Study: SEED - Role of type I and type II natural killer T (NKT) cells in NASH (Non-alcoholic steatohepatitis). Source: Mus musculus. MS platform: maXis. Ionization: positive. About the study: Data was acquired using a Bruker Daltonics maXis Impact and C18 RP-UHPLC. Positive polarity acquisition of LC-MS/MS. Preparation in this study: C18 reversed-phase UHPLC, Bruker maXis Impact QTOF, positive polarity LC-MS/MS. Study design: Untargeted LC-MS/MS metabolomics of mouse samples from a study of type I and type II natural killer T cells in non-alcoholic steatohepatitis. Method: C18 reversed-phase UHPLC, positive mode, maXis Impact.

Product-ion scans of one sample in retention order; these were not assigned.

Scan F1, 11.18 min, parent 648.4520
BEGIN PEAKS
87.0458 | 4
90.9789 | 4
117.0911 | 3
157.1270 | 3
158.9669 | 10
175.1372 | 8
186.1266 | 3
226.9576 | 7
242.9273 | 3
243.9451 | 3
313.2050 | 4
371.2475 | 4
380.2580 | 3
389.2590 | 5
409.2767 | 6
438.2947 | 4
447.3026 | 6
449.3031 | 3
467.3090 | 3
467.8193 | 3
496.3419 | 5
505.3403 | 4
563.3812 | 5
621.4231 | 4
622.4316 | 4
645.4745 | 3
646.4391 | 20
646.9385 | 11
648.4529 | 100
END PEAKS

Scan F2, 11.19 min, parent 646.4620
BEGIN PEAKS
87.0449 | 56
117.0942 | 88
157.1263 | 39
158.9658 | 89
175.1350 | 67
216.9298 | 43
226.9553 | 100
380.2565 | 75
389.2551 | 53
409.2671 | 51
438.2964 | 47
447.3039 | 84
505.3429 | 97
525.3729 | 39
554.3875 | 74
563.3868 | 81
564.3776 | 44
621.4208 | 93
END PEAKS

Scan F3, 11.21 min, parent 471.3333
BEGIN PEAKS
135.0051 | 5
336.9892 | 5
471.3367 | 100
END PEAKS

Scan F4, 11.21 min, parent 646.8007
BEGIN PEAKS
87.0455 | 67
117.0959 | 48
157.1055 | 47
158.9667 | 82
226.9543 | 100
242.9343 | 33
244.1756 | 59
380.2574 | 57
380.7576 | 37
389.2594 | 38
409.2812 | 34
438.2946 | 64
447.3004 | 84
467.3221 | 65
496.3314 | 38
496.8454 | 41
505.3408 | 64
563.3873 | 54
603.4118 | 47
621.4173 | 80
622.4380 | 37
632.7642 | 33
END PEAKS

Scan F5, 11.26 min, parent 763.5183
BEGIN PEAKS
81.0329 | 4
87.0457 | 35
90.9799 | 5
115.0753 | 5
117.0932 | 6
158.9654 | 7
175.1364 | 6
186.1264 | 6
200.1233 | 6
203.1337 | 10
216.9276 | 19
218.9251 | 8
226.9562 | 51
258.1710 | 6
261.1746 | 9
284.9201 | 4
352.9031 | 8
354.9044 | 6
359.2168 | 4
362.9356 | 5
389.2506 | 5
394.2516 | 5
417.2605 | 5
422.8872 | 5
438.2986 | 5
475.2946 | 6
496.3353 | 5
533.3445 | 4
591.3682 | 5
649.4260 | 4
679.4617 | 4
727.4885 | 5
727.9898 | 5
763.5208 | 100
END PEAKS

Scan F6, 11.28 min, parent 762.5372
BEGIN PEAKS
87.0455 | 71
90.9787 | 12
117.0947 | 28
157.1220 | 12
158.9651 | 42
186.1271 | 14
200.1267 | 23
203.1306 | 40
215.1507 | 15
216.9275 | 53
226.9555 | 100
255.1598 | 22
261.1769 | 18
294.9429 | 14
341.2042 | 17
352.9012 | 23
354.8979 | 13
394.2552 | 15
420.8954 | 16
430.9178 | 15
475.2995 | 15
488.8838 | 15
496.3352 | 18
591.3913 | 11
597.4056 | 11
650.4268 | 12
727.4873 | 27
727.9700 | 14
748.1920 | 11
748.5204 | 22
748.8618 | 11
762.5327 | 43
END PEAKS

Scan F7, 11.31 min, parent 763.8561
BEGIN PEAKS
81.0351 | 6
87.0453 | 16
99.0828 | 4
117.0929 | 13
145.0878 | 6
158.9679 | 13
175.1393 | 4
200.1232 | 11
203.1328 | 14
216.9272 | 17
226.9542 | 39
229.1463 | 4
258.1692 | 7
261.1734 | 9
352.9040 | 8
354.9031 | 5
362.9327 | 5
389.2613 | 4
420.8927 | 11
438.3003 | 5
467.3178 | 6
475.2960 | 5
533.3362 | 5
679.4731 | 4
707.4622 | 4
727.4919 | 7
763.8555 | 100
END PEAKS

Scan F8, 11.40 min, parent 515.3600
BEGIN PEAKS
107.9693 | 5
128.9549 | 5
158.9661 | 30
175.0357 | 5
176.0667 | 7
226.9560 | 14
243.9435 | 7
513.4290 | 4
515.3613 | 100
END PEAKS

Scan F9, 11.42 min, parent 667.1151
BEGIN PEAKS
87.0447 | 20
90.9773 | 13
117.0934 | 9
157.1251 | 4
158.9670 | 33
226.9550 | 44
229.1461 | 9
244.1703 | 4
380.2518 | 5
409.7779 | 4
423.2723 | 7
447.3024 | 6
545.3743 | 4
554.3839 | 5
646.4451 | 4
648.1041 | 7
648.4644 | 6
651.4401 | 9
664.4351 | 4
667.1171 | 100
END PEAKS

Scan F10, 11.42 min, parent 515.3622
BEGIN PEAKS
90.9766 | 7
107.9695 | 7
158.9659 | 11
175.0373 | 8
226.9559 | 10
243.9442 | 6
469.3251 | 4
513.3526 | 7
515.3625 | 100
END PEAKS

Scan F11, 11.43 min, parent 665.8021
BEGIN PEAKS
87.0462 | 35
90.9769 | 14
117.0964 | 12
157.1262 | 7
158.9673 | 34
226.9544 | 100
311.2990 | 14
371.2433 | 7
389.2571 | 7
417.2509 | 7
447.2960 | 9
467.3295 | 8
496.3342 | 8
554.3748 | 8
621.4291 | 10
663.4283 | 7
END PEAKS

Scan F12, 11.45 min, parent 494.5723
BEGIN PEAKS
64.9804 | 5
90.9776 | 25
158.9664 | 34
226.9558 | 18
494.5727 | 100
END PEAKS

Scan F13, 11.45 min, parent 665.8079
BEGIN PEAKS
81.0325 | 15
87.0459 | 76
158.9669 | 44
203.1290 | 18
226.9548 | 100
233.1793 | 19
273.1949 | 13
341.1955 | 18
389.2617 | 21
417.2603 | 14
447.2934 | 15
467.3122 | 29
505.3396 | 15
525.3581 | 15
563.3809 | 21
621.4282 | 20
648.1088 | 14
651.4609 | 14
651.7844 | 21
652.1099 | 15
662.4512 | 16
663.4399 | 21
END PEAKS

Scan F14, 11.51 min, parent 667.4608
BEGIN PEAKS
87.0457 | 16
90.9776 | 4
117.0945 | 5
158.9672 | 7
175.1363 | 3
200.1222 | 2
203.1317 | 3
226.9551 | 14
371.2400 | 2
380.2486 | 3
389.2570 | 4
409.2717 | 4
417.2567 | 2
438.2962 | 7
447.2955 | 4
467.3130 | 3
496.3338 | 3
505.3407 | 3
525.3569 | 3
563.3800 | 4
564.3855 | 3
621.4290 | 4
651.4453 | 2
651.7726 | 3
667.4606 | 100
END PEAKS

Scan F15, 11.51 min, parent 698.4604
BEGIN PEAKS
87.0453 | 9
90.9788 | 11
158.9664 | 31
218.9227 | 7
226.9549 | 100
362.9311 | 11
430.9132 | 6
675.9557 | 5
695.4644 | 6
698.4587 | 74
END PEAKS

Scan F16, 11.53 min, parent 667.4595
BEGIN PEAKS
87.0458 | 11
90.9773 | 4
99.0819 | 3
117.0943 | 4
158.9674 | 9
175.1362 | 3
226.9549 | 13
261.1713 | 3
313.2084 | 2
371.2462 | 3
380.2483 | 5
380.7542 | 4
389.2559 | 6
409.2745 | 7
409.7782 | 3
417.2458 | 3
438.2953 | 4
438.7977 | 3
447.3003 | 5
467.3119 | 3
487.3275 | 3
496.3406 | 3
505.3436 | 5
563.3834 | 4
621.4218 | 5
651.4565 | 3
651.7864 | 3
652.1145 | 3
667.4585 | 100
END PEAKS

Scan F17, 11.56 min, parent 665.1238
BEGIN PEAKS
87.0451 | 61
90.9795 | 25
117.0917 | 46
158.9671 | 74
175.1348 | 21
203.1297 | 45
226.9537 | 100
233.1800 | 20
313.2061 | 20
351.2333 | 19
380.2518 | 30
380.7465 | 17
389.2567 | 24
409.2725 | 35
417.2491 | 20
438.2971 | 32
438.7925 | 32
447.2967 | 57
467.3169 | 25
495.2732 | 53
496.2758 | 28
496.3411 | 38
496.8382 | 27
505.3455 | 31
551.3446 | 42
554.3828 | 28
563.3870 | 33
621.4313 | 44
651.7827 | 18
663.4542 | 32
END PEAKS

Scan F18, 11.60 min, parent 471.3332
BEGIN PEAKS
135.0060 | 6
469.3176 | 8
471.3332 | 100
END PEAKS

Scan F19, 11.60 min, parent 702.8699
BEGIN PEAKS
87.0470 | 5
90.9788 | 11
158.9660 | 18
226.9551 | 100
227.9540 | 4
294.9420 | 6
362.9277 | 16
430.9178 | 5
669.4269 | 4
699.4631 | 14
699.9589 | 7
700.8057 | 4
END PEAKS

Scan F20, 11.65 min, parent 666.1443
BEGIN PEAKS
87.0463 | 20
90.9774 | 16
117.0945 | 11
158.9656 | 53
175.1351 | 12
215.1489 | 9
226.9544 | 100
351.2268 | 9
371.2449 | 10
380.2484 | 12
380.7556 | 9
389.2536 | 20
409.2768 | 9
417.2529 | 9
438.2934 | 27
447.2996 | 21
448.3066 | 11
467.3183 | 14
495.2693 | 15
496.2756 | 12
496.3338 | 22
496.8338 | 9
505.3430 | 22
545.3756 | 9
551.3348 | 11
554.3798 | 9
563.3796 | 15
565.3857 | 9
621.4211 | 23
663.4440 | 10
663.4689 | 12
END PEAKS

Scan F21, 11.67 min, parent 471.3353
BEGIN PEAKS
135.0037 | 6
200.9550 | 4
471.3334 | 100
END PEAKS

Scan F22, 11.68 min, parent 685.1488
BEGIN PEAKS
87.0452 | 100
88.0502 | 14
117.0928 | 34
158.9682 | 22
203.1235 | 27
216.9242 | 18
226.9539 | 39
261.1753 | 13
365.2307 | 13
417.2536 | 30
475.2946 | 19
650.4158 | 13
670.7837 | 21
671.1273 | 23
683.4455 | 44
END PEAKS

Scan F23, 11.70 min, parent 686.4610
BEGIN PEAKS
87.0453 | 13
158.9682 | 2
200.1255 | 2
203.1347 | 3
226.9557 | 6
229.1380 | 2
261.1734 | 4
319.2140 | 3
417.2462 | 2
475.2998 | 3
667.4611 | 4
667.7936 | 3
668.1379 | 3
670.7945 | 4
671.1203 | 2
679.4589 | 2
683.4525 | 5
686.4614 | 100
END PEAKS

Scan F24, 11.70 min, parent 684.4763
BEGIN PEAKS
87.0447 | 100
117.0930 | 25
157.1270 | 19
158.9660 | 39
200.1245 | 32
203.1311 | 50
216.9244 | 26
226.9531 | 31
229.1488 | 16
243.9418 | 20
341.1964 | 17
343.2281 | 16
417.2530 | 24
429.2885 | 26
467.3139 | 21
475.2867 | 20
670.7908 | 23
671.4622 | 27
671.8148 | 18
END PEAKS

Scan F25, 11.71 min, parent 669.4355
BEGIN PEAKS
87.0433 | 5
90.9768 | 5
158.9648 | 13
226.9544 | 24
409.2729 | 5
666.7281 | 4
666.7782 | 14
667.1148 | 25
667.4601 | 84
667.7972 | 100
669.4396 | 35
END PEAKS

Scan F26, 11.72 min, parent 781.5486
BEGIN PEAKS
87.0451 | 100
117.0920 | 19
145.0876 | 12
158.9672 | 19
175.1372 | 17
200.1242 | 14
203.1324 | 35
216.9221 | 14
226.9537 | 46
229.1446 | 36
258.1652 | 21
287.1821 | 13
306.8961 | 16
316.2160 | 14
319.2138 | 13
417.2469 | 20
452.2984 | 18
649.4183 | 14
684.4581 | 17
707.4764 | 17
763.5275 | 14
765.4929 | 16
767.8705 | 16
779.5212 | 40
END PEAKS

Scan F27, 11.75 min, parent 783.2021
BEGIN PEAKS
87.0450 | 29
158.9671 | 5
200.1241 | 5
203.1318 | 18
226.9547 | 24
242.9286 | 4
243.9424 | 5
258.1641 | 7
261.1714 | 6
417.2492 | 4
533.3376 | 5
568.3817 | 4
626.9230 | 4
707.4555 | 4
708.4936 | 4
764.1924 | 5
764.5408 | 5
767.8639 | 5
779.5179 | 9
779.8661 | 4
780.5269 | 9
783.1982 | 100
END PEAKS

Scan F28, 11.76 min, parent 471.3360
BEGIN PEAKS
135.0033 | 6
471.3338 | 100
END PEAKS

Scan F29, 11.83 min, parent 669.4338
BEGIN PEAKS
87.0458 | 24
90.9775 | 17
158.9657 | 32
226.9525 | 79
227.9554 | 5
311.2957 | 7
646.4349 | 11
646.9282 | 7
665.9723 | 5
666.2130 | 6
666.4608 | 6
666.7738 | 39
667.1127 | 49
667.4504 | 44
667.7921 | 49
669.4338 | 100
END PEAKS

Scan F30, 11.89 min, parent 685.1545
BEGIN PEAKS
117.0931 | 53
145.0919 | 32
157.1087 | 35
157.1250 | 39
158.9674 | 55
216.9218 | 48
226.9530 | 48
313.2007 | 41
351.2316 | 34
371.2436 | 41
380.2506 | 69
389.2574 | 94
409.2761 | 76
409.7751 | 60
438.2922 | 100
438.7908 | 62
447.2953 | 79
467.3172 | 61
467.8118 | 48
496.3348 | 77
496.8362 | 32
505.3406 | 85
525.3556 | 45
525.8658 | 38
554.3809 | 36
563.3729 | 92
621.4215 | 87
679.4681 | 91
680.4780 | 41
682.1204 | 33
683.4380 | 39
END PEAKS
